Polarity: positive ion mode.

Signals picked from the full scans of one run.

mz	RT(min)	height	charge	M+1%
534.512	15.58	3.9e1	-	-
674.664	15.58	3.2e1	-	-
166.001	15.58	2.2e1	-	-
554.572	15.58	4.4e1	-	-
510.520	15.58	4.4e1	-	-
715.194	15.58	2.0e1	-	-
117.966	15.58	1.8e1	-	-
568.583	15.59	4.1e1	-	-
646.639	15.59	2.6e1	-	-
647.630	15.59	2.2e1	-	-
609.628	15.59	2.0e1	-	-
686.667	15.59	2.0e1	-	-
244.889	15.59	1.5e1	-	-
695.696	15.59	1.2e1	-	-
706.737	15.59	1.1e1	-	-
478.445	15.59	1.1e1	-	-
522.510	15.60	4.7e1	-	-
339.352	15.60	4.4e1	-	-
581.592	15.60	3.1e1	-	-
664.679	15.60	2.9e1	-	-
535.511	15.60	2.5e1	-	-
385.363	15.60	2.4e1	-	-
532.500	15.60	2.3e1	-	-
679.688	15.60	2.2e1	-	-
653.673	15.60	1.6e1	-	-
684.655	15.60	1.5e1	-	-
105.960	15.60	1.1e1	-	-
498.509	15.61	2.9e1	-	-
520.495	15.61	2.5e1	-	-
182.199	15.61	2.1e1	-	-
927.242	15.61	1.8e1	-	-
509.489	15.61	1.4e1	-	-
677.700	15.61	1.2e1	-	-
102.511	15.61	1.0e1	-	-
101.969	15.61	9.1e0	-	-
340.364	15.61	8.1e0	-	-
490.448	15.61	7.1e0	-	-
562.545	15.62	4.5e1	-	-
588.557	15.62	4.4e1	-	-
526.551	15.62	3.7e1	-	-
650.672	15.62	3.2e1	-	-
621.614	15.62	2.9e1	-	-
546.509	15.62	2.8e1	-	-
138.979	15.62	1.9e1	-	-
928.260	15.62	1.1e1	-	-
136.022	15.62	9.8e0	-	-
663.680	15.63	2.3e1	-	-
617.594	15.63	2.2e1	-	-
615.570	15.63	1.7e1	-	-
648.645	15.64	4.2e1	-	-
101.012	15.64	2.4e1	-	-
630.615	15.64	2.3e1	-	-
302.914	15.64	1.1e1	-	-
742.710	15.64	7.6e0	-	-
620.620	15.64	4.8e1	-	-
510.515	15.64	3.7e1	-	-
546.516	15.64	2.8e1	-	-
614.551	15.64	2.3e1	-	-
528.556	15.64	2.0e1	-	-
583.614	15.64	1.6e1	-	-
533.490	15.64	1.4e1	-	-
391.297	15.64	1.0e1	-	-
508.491	15.65	3.1e1	-	-
514.529	15.65	1.6e1	-	-
494.810	15.65	1.3e1	-	-
100.960	15.65	1.2e1	-	-
527.448	15.65	7.1e0	-	-
618.603	15.67	4.2e1	-	-
165.996	15.67	2.8e1	-	-
672.650	15.67	2.3e1	-	-
498.512	15.68	2.8e1	-	-
642.596	15.68	2.3e1	-	-
555.575	15.68	2.2e1	-	-
656.620	15.68	1.9e1	-	-
718.751	15.68	1.4e1	-	-
671.644	15.68	1.2e1	-	-
636.644	15.69	4.3e1	-	-
562.556	15.69	3.7e1	-	-
652.669	15.69	2.9e1	-	-
649.653	15.69	2.4e1	-	-
600.551	15.69	2.2e1	-	-
715.197	15.69	1.8e1	-	-
615.593	15.69	1.5e1	-	-
497.507	15.69	1.2e1	-	-
622.625	15.69	3.9e1	-	-
413.291	15.69	1.3e1	-	-
113.967	15.69	1.1e1	-	-
146.986	15.70	3.7e1	-	-
454.451	15.70	9.1e0	-	-
548.529	15.71	4.6e1	-	-
630.603	15.71	2.9e1	-	-
614.575	15.71	2.2e1	-	-
716.721	15.71	2.0e1	-	-
138.983	15.71	1.8e1	-	-
656.611	15.72	2.3e1	-	-
573.536	15.72	2.1e1	-	-
654.594	15.72	1.8e1	-	-
608.622	15.73	4.3e1	-	-
563.540	15.73	3.0e1	-	-
556.581	15.73	2.3e1	-	-
523.519	15.73	2.0e1	-	-
616.587	15.74	3.9e1	-	-
506.485	15.74	2.0e1	-	-
612.666	15.74	1.4e1	-	-
519.476	15.74	1.1e1	-	-
618.611	15.75	4.3e1	-	-
660.645	15.75	3.9e1	-	-
544.501	15.75	1.6e1	-	-
512.529	15.75	3.4e1	-	-
145.959	15.75	3.1e1	-	-
589.553	15.75	3.1e1	-	-
640.663	15.75	1.7e1	-	-
468.469	15.75	1.5e1	-	-
650.666	15.76	3.7e1	-	-
591.566	15.76	3.1e1	-	-
498.517	15.76	3.0e1	-	-
539.550	15.76	2.7e1	-	-
658.637	15.76	2.6e1	1	65
716.217	15.76	1.3e1	-	-
708.731	15.76	1.3e1	-	-
590.566	15.77	4.8e1	-	-
524.530	15.77	4.8e1	1	55
536.527	15.77	4.2e1	-	-
607.599	15.77	2.8e1	-	-
670.650	15.77	2.2e1	-	-
629.603	15.77	1.8e1	-	-
114.016	15.77	1.2e1	-	-
842.536	15.77	1.1e1	-	-
721.755	15.77	7.1e0	-	-
562.545	15.78	4.8e1	-	-
604.586	15.78	4.7e1	-	-
623.645	15.78	2.4e1	-	-
707.702	15.78	1.7e1	-	-
185.991	15.78	8.0e0	-	-
625.658	15.79	1.8e1	-	-
684.645	15.79	1.7e1	-	-
167.994	15.79	9.6e0	-	-
676.684	15.80	3.3e1	-	-
664.687	15.80	3.3e1	-	-
644.622	15.80	3.0e1	-	-
611.634	15.80	2.5e1	-	-
715.208	15.80	2.3e1	-	-
703.693	15.80	1.8e1	-	-
509.499	15.80	1.6e1	-	-
114.020	15.80	8.5e0	-	-
454.443	15.80	8.1e0	-	-
413.266	15.80	1.8e1	-	-
396.234	15.80	1.3e1	-	-
657.618	15.80	1.3e1	-	-
483.480	15.80	1.1e1	-	-
136.024	15.81	8.1e0	-	-
301.157	15.81	8.1e0	-	-
632.623	15.82	4.4e1	-	-
553.555	15.82	3.5e1	-	-
520.495	15.82	3.4e1	-	-
686.657	15.82	2.9e1	-	-
690.710	15.82	2.4e1	-	-
661.645	15.82	2.2e1	-	-
443.354	15.82	1.8e1	-	-
103.962	15.83	2.5e1	-	-
603.577	15.83	2.3e1	-	-
688.700	15.83	2.1e1	-	-
101.508	15.83	1.3e1	-	-
534.515	15.84	3.8e1	-	-
567.571	15.84	3.6e1	-	-
522.510	15.84	3.4e1	-	-
186.990	15.84	2.9e1	-	-
506.478	15.84	2.4e1	-	-
273.178	15.84	1.9e1	-	-
696.648	15.84	9.1e0	-	-
140.995	15.85	4.5e1	-	-
646.635	15.85	4.0e1	1	53
570.600	15.85	2.4e1	-	-
494.484	15.85	2.4e1	-	-
561.535	15.85	2.1e1	-	-
748.775	15.85	1.1e1	-	-
560.523	15.86	3.6e1	-	-
223.996	15.86	3.3e1	-	-
591.576	15.86	3.0e1	-	-
141.960	15.86	2.4e1	-	-
165.998	15.86	2.0e1	-	-
654.622	15.86	1.8e1	-	-
629.582	15.86	1.6e1	-	-
710.673	15.86	1.0e1	-	-
539.540	15.86	3.1e1	-	-
642.617	15.86	2.3e1	-	-
615.569	15.86	1.9e1	-	-
608.625	15.87	4.5e1	-	-
143.970	15.87	4.4e1	-	-
113.022	15.87	3.0e1	-	-
500.527	15.87	1.3e1	-	-
170.103	15.87	9.1e0	-	-
101.972	15.87	6.5e0	-	-
461.392	15.87	5.2e0	-	-
511.515	15.88	1.6e1	-	-
442.454	15.88	1.1e1	-	-
140.960	15.88	9.6e0	-	-
100.963	15.88	9.1e0	-	-
662.664	15.89	4.3e1	-	-
146.988	15.89	3.5e1	-	-
